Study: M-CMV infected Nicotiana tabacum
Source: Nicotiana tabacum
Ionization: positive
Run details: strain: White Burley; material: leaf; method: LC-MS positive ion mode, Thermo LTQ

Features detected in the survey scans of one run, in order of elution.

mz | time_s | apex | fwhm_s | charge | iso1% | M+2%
244.1 | 312 | 4.4e5 | 3 | 1 | 19 | 5
687.5 | 312 | 3.0e5 | 2 | 1 | 35 | 10
682.3 | 312 | 1.2e5 | 3 | 1 | 46 | -
249.2 | 312 | 9.0e4 | 3 | 1 | 28 | -
980.2 | 313 | 8.5e4 | 2 | - | - | -
654.2 | 314 | 2.0e6 | 2 | 1 | 33 | 9
659.5 | 314 | 1.3e6 | 2 | 1 | 34 | 8
653.6 | 314 | 1.8e5 | 3 | - | - | -
727.2 | 314 | 8.5e4 | 3 | 1 | 36 | -
324.4 | 315 | 7.0e6 | 2 | 1 | 22 | 3
346.4 | 315 | 1.0e6 | 2 | 1 | 22 | 3
323.4 | 315 | 1.0e6 | 2 | - | - | -
647.3 | 315 | 6.3e5 | 1 | 1 | 40 | 12
669.5 | 315 | 4.3e5 | 2 | 1 | 45 | -
345.4 | 315 | 1.9e5 | 3 | - | - | -
378.1 | 315 | 9.9e4 | 2 | - | - | -
377.4 | 315 | 9.8e4 | 2 | - | - | -
322.5 | 315 | 2.0e5 | 2 | - | - | -
296.2 | 315 | 2.3e5 | 2 | 1 | 18 | 7
235.2 | 315 | 1.1e5 | 2 | 1 | 24 | -
729.5 | 316 | 8.6e4 | 2 | 1 | 32 | -
340.1 | 316 | 7.4e5 | 2 | 1 | 20 | 3
701.5 | 316 | 3.1e5 | 2 | 1 | 42 | 18
696.2 | 316 | 2.0e5 | 2 | 1 | 29 | 13
249.3 | 317 | 1.5e5 | 2 | 1 | 23 | -
359.4 | 317 | 8.0e4 | 3 | - | - | -
384.1 | 317 | 9.9e4 | 3 | 1 | 25 | -
360.1 | 318 | 1.1e6 | 2 | 1 | 20 | 4
365.3 | 318 | 4.3e5 | 2 | 1 | 23 | 6
343.2 | 318 | 7.8e4 | 2 | - | - | -
86.8 | 319 | 4.4e5 | 74 | - | - | -
287.3 | 319 | 1.6e5 | 2 | - | - | -
743.5 | 319 | 1.1e5 | 2 | 1 | 33 | 12
574.9 | 319 | 1.7e5 | 2 | 1 | 24 | -
294.6 | 319 | 1.2e5 | 2 | - | - | -
279.1 | 320 | 4.9e6 | 3 | 1 | 18 | 3
573.5 | 320 | 1.4e6 | 2 | - | - | -
579.1 | 320 | 1.1e6 | 2 | 1 | 30 | 9
301.3 | 320 | 9.3e5 | 3 | 1 | 20 | -
295.7 | 320 | 7.0e5 | 3 | 1 | 12 | -
578.3 | 320 | 1.7e5 | 2 | - | - | -
509.5 | 320 | 1.2e5 | 2 | 1 | 30 | -
879.9 | 320 | 8.9e4 | 4 | - | - | -
289.3 | 320 | 2.6e5 | 2 | - | - | -
271.3 | 320 | 2.3e5 | 2 | - | - | -
324.2 | 320 | 1.7e5 | 2 | - | - | -
329.4 | 320 | 1.3e5 | 2 | - | - | -
572.4 | 321 | 1.0e5 | 3 | - | - | -
399.3 | 321 | 1.3e5 | 1 | - | - | -
288.3 | 323 | 1.3e5 | 2 | - | - | -
699.6 | 323 | 3.9e5 | 2 | 1 | 49 | -
694.3 | 323 | 1.9e5 | 2 | 1 | 40 | -
310.3 | 323 | 1.2e5 | 2 | 1 | 20 | -
289.3 | 325 | 3.6e6 | 2 | 1 | 29 | 4
635.2 | 325 | 1.5e6 | 2 | 1 | 39 | 8
329.4 | 325 | 1.2e6 | 2 | 1 | 23 | 3
271.3 | 325 | 1.1e6 | 2 | 1 | 22 | 10
303.2 | 325 | 3.6e5 | 1 | - | - | -
559.5 | 325 | 3.6e5 | 2 | 1 | 32 | -
634.4 | 325 | 2.9e5 | 2 | - | - | -
577.5 | 325 | 1.8e5 | 2 | 1 | 28 | 9
324.1 | 325 | 4.2e6 | 2 | 1 | 18 | 2
306.1 | 325 | 5.3e5 | 2 | 1 | 20 | -
629.5 | 325 | 1.9e5 | 1 | 1 | 54 | 7
323.4 | 326 | 5.6e5 | 3 | - | - | -
304.1 | 326 | 1.3e6 | 2 | 1 | 20 | -
309.3 | 326 | 1.8e5 | 2 | - | - | -
287.2 | 326 | 1.3e5 | 2 | - | - | -
537.5 | 327 | 8.6e4 | 2 | 1 | 27 | -
937.8 | 327 | 1.4e6 | 3 | 1 | 55 | 18
932.4 | 328 | 4.5e5 | 5 | 1 | 51 | 17
268.2 | 328 | 1.0e5 | 1 | - | - | -
316.2 | 329 | 8.1e4 | 5 | - | - | -
324.2 | 329 | 1.9e5 | 3 | - | - | -
323.4 | 329 | 1.3e5 | 2 | - | - | -
289.3 | 329 | 2.2e6 | 2 | 1 | 20 | 2
635.3 | 329 | 1.3e6 | 1 | 1 | 42 | 8
306.1 | 329 | 1.2e6 | 2 | 1 | 24 | 4
329.3 | 329 | 9.8e5 | 2 | 1 | 21 | 3
271.3 | 329 | 9.3e5 | 2 | 1 | 22 | 4
577.3 | 329 | 2.2e5 | 1 | 1 | 28 | -
634.7 | 329 | 2.2e5 | 2 | - | - | -
559.6 | 329 | 2.0e5 | 2 | 1 | 58 | 9
303.4 | 329 | 1.5e5 | 2 | - | - | -
325.0 | 329 | 9.9e4 | 2 | - | - | -
794.4 | 330 | 2.1e5 | 3 | 1 | 45 | 16
799.8 | 331 | 4.1e5 | 3 | 1 | 53 | 15
318.2 | 331 | 9.1e4 | 6 | 1 | 31 | -
379.2 | 331 | 3.8e5 | 1 | 1 | 29 | 5
654.3 | 331 | 7.9e4 | 1 | 1 | 35 | -
324.1 | 332 | 3.8e5 | 2 | 1 | 26 | 9
289.3 | 332 | 2.3e5 | 2 | - | - | -
329.4 | 332 | 1.7e5 | 2 | - | - | -
271.4 | 332 | 1.2e5 | 2 | - | - | -
769.7 | 333 | 3.6e5 | 3 | 1 | 52 | 16
764.3 | 333 | 2.5e5 | 2 | 1 | 44 | -
758.7 | 333 | 2.1e5 | 5 | 1 | 44 | -
963.9 | 334 | 8.4e4 | 6 | 1 | 54 | -
885.7 | 335 | 3.0e5 | 9 | 1 | 63 | -
699.7 | 335 | 2.0e5 | 15 | - | - | -
320.2 | 335 | 1.2e5 | 2 | - | - | -
325.4 | 335 | 1.1e5 | 2 | - | - | -
758.3 | 336 | 8.2e4 | 5 | - | - | -
759.2 | 336 | 7.8e4 | 2 | - | - | -
332.3 | 336 | 1.5e5 | 2 | 1 | 26 | -
790.6 | 337 | 9.5e4 | 6 | - | - | -
90.9 | 337 | 8.8e4 | 2 | - | - | -
907.7 | 337 | 1.3e5 | 9 | 1 | 78 | -
518.6 | 337 | 8.7e4 | 1 | 1 | 38 | -
496.6 | 338 | 8.1e4 | 2 | 1 | 24 | 21
443.6 | 339 | 7.8e4 | 3 | - | - | -
959.8 | 340 | 4.8e5 | 3 | 1 | 57 | 20
444.3 | 340 | 2.4e5 | 3 | 1 | 36 | 8
954.4 | 340 | 1.2e5 | 3 | 1 | 45 | 28
536.2 | 340 | 2.2e5 | 3 | 1 | 46 | -
538.2 | 340 | 7.9e4 | 2 | 1 | 33 | 15
887.8 | 343 | 1.3e5 | 13 | 1 | 64 | -
305.5 | 343 | 1.0e5 | 3 | - | - | -
951.9 | 343 | 9.2e4 | 4 | 1 | 61 | 29
915.9 | 343 | 8.3e4 | 5 | 1 | 78 | -
306.1 | 344 | 5.4e5 | 2 | 1 | 19 | -
256.3 | 344 | 1.7e5 | 2 | 1 | 16 | -
701.6 | 344 | 1.6e5 | 20 | 1 | 41 | 23
289.3 | 344 | 1.3e5 | 2 | 1 | 26 | -
311.3 | 344 | 1.0e5 | 2 | 1 | 27 | -
909.7 | 344 | 7.6e4 | 15 | 1 | 81 | -
700.5 | 345 | 3.5e5 | 24 | - | - | -
630.5 | 345 | 2.3e5 | 3 | 1 | 43 | 15
777.9 | 345 | 1.6e5 | 5 | - | - | -
682.4 | 346 | 1.3e5 | 3 | - | - | -
635.7 | 346 | 1.1e5 | 3 | 1 | 41 | 17
348.2 | 346 | 2.0e6 | 2 | 1 | 20 | 3
683.0 | 346 | 1.7e6 | 2 | 1 | 32 | 6
353.4 | 346 | 1.1e6 | 2 | 1 | 22 | 3
331.3 | 346 | 8.6e4 | 2 | - | - | -
681.5 | 346 | 7.6e4 | 3 | - | - | -
779.8 | 350 | 1.4e5 | 5 | 1 | 51 | 19
778.8 | 350 | 8.1e4 | 8 | - | - | -
756.7 | 350 | 1.3e5 | 4 | 1 | 45 | 25
771.7 | 351 | 1.4e5 | 4 | 1 | 44 | 24
766.2 | 351 | 8.4e4 | 5 | 1 | 34 | -
941.9 | 352 | 1.2e5 | 5 | 1 | 52 | -
775.8 | 353 | 1.3e5 | 5 | 1 | 48 | -
96.0 | 355 | 2.7e5 | 7 | - | - | -
879.9 | 356 | 9.6e4 | 5 | - | - | -
551.5 | 356 | 9.3e4 | 2 | 1 | 18 | -
680.3 | 358 | 2.7e5 | 3 | 1 | 38 | 12
663.6 | 358 | 1.9e5 | 4 | 1 | 48 | 16
284.4 | 358 | 1.5e5 | 2 | 1 | 27 | -
935.4 | 358 | 1.0e5 | 5 | - | - | -
797.8 | 359 | 8.8e5 | 3 | 1 | 46 | 15
939.9 | 359 | 7.0e5 | 4 | 1 | 51 | 17
792.4 | 360 | 5.1e5 | 3 | 1 | 49 | 18
391.2 | 360 | 3.6e5 | 2 | 1 | 29 | 8
791.7 | 360 | 1.3e5 | 3 | - | - | -
413.4 | 360 | 8.2e4 | 2 | 1 | 38 | -
934.4 | 361 | 2.1e5 | 4 | - | - | -
770.4 | 361 | 2.8e5 | 5 | 1 | 58 | 14
388.0 | 361 | 1.4e5 | 3 | 1 | 18 | -
376.3 | 362 | 3.5e6 | 2 | 1 | 20 | 4
739.0 | 362 | 2.8e6 | 2 | 1 | 33 | 6
381.4 | 362 | 9.6e5 | 2 | 1 | 26 | 4
738.2 | 362 | 4.7e5 | 3 | - | - | -
375.6 | 362 | 3.8e5 | 3 | - | - | -
359.3 | 362 | 1.6e5 | 2 | 1 | 34 | 4
775.8 | 364 | 5.4e5 | 6 | 1 | 43 | 16
602.5 | 364 | 1.1e5 | 2 | 1 | 36 | -
801.8 | 365 | 7.5e5 | 4 | - | - | -
965.9 | 365 | 1.8e5 | 3 | - | - | -
796.4 | 365 | 1.7e5 | 4 | 1 | 59 | -
802.8 | 366 | 4.8e5 | 5 | - | - | -
410.0 | 366 | 1.5e5 | 3 | - | - | -
811.2 | 367 | 5.1e6 | 2 | 1 | 46 | 10
411.5 | 367 | 1.4e6 | 3 | - | - | -
810.4 | 367 | 1.2e6 | 2 | - | - | -
417.4 | 367 | 4.7e5 | 3 | 1 | 26 | 6
808.8 | 367 | 2.2e5 | 3 | - | - | -
826.7 | 367 | 1.9e5 | 3 | 1 | 37 | 11
805.0 | 367 | 1.3e7 | 3 | - | - | -
395.3 | 367 | 8.0e6 | 2 | 1 | 24 | 4
806.8 | 367 | 4.4e6 | 3 | - | - | -
809.5 | 367 | 2.8e5 | 3 | - | - | -
412.9 | 367 | 2.2e5 | 3 | 1 | 11 | -
826.1 | 367 | 1.1e5 | 2 | - | - | -
409.2 | 367 | 1.1e5 | 2 | - | - | -
408.6 | 367 | 8.3e4 | 3 | - | - | -
612.3 | 368 | 9.0e4 | 3 | 1 | 51 | 23
965.8 | 369 | 3.4e5 | 4 | 1 | 63 | -
610.4 | 369 | 2.8e5 | 7 | 1 | 45 | -
960.5 | 369 | 1.5e5 | 4 | 1 | 47 | -
589.6 | 369 | 1.3e5 | 3 | 1 | 52 | 17
608.5 | 370 | 3.6e5 | 4 | - | - | -
95.7 | 370 | 9.2e4 | 2 | - | - | -
609.6 | 371 | 1.5e5 | 5 | - | - | -
881.3 | 372 | 8.2e4 | 11 | - | - | -
890.5 | 372 | 8.0e4 | 9 | - | - | -
797.9 | 372 | 7.8e4 | 1 | - | - | -
160.9 | 372 | 1.1e5 | 11 | 1 | 10 | -
634.6 | 372 | 7.6e4 | 5 | 1 | 41 | -
798.5 | 373 | 8.1e4 | 5 | 1 | 68 | -
931.8 | 373 | 1.6e5 | 2 | 1 | 54 | 17
926.5 | 373 | 7.7e4 | 3 | 1 | 87 | -
879.6 | 374 | 7.8e4 | 5 | - | - | -
790.5 | 375 | 1.5e5 | 16 | - | - | -
768.4 | 375 | 8.2e4 | 5 | 1 | 64 | -
880.3 | 375 | 1.5e5 | 13 | - | - | -
700.5 | 376 | 1.9e5 | 9 | - | - | -
186.9 | 377 | 1.2e5 | 5 | - | - | -
198.9 | 379 | 1.2e5 | 14 | - | - | -
93.0 | 380 | 8.7e4 | 16 | - | - | -
96.7 | 381 | 2.6e6 | 15 | 1 | 4 | 1
205.1 | 383 | 9.0e4 | 20 | - | - | -
105.8 | 383 | 9.6e4 | 20 | - | - | -
195.8 | 384 | 3.0e5 | 18 | - | - | -
304.1 | 386 | 1.1e5 | 52 | - | - | -
180.1 | 386 | 1.0e5 | 50 | - | - | -
116.0 | 387 | 9.2e4 | 20 | - | - | -
198.0 | 388 | 1.4e5 | 33 | - | - | -
95.7 | 395 | 1.8e5 | 6 | - | - | -
91.0 | 413 | 9.0e4 | 43 | - | - | -
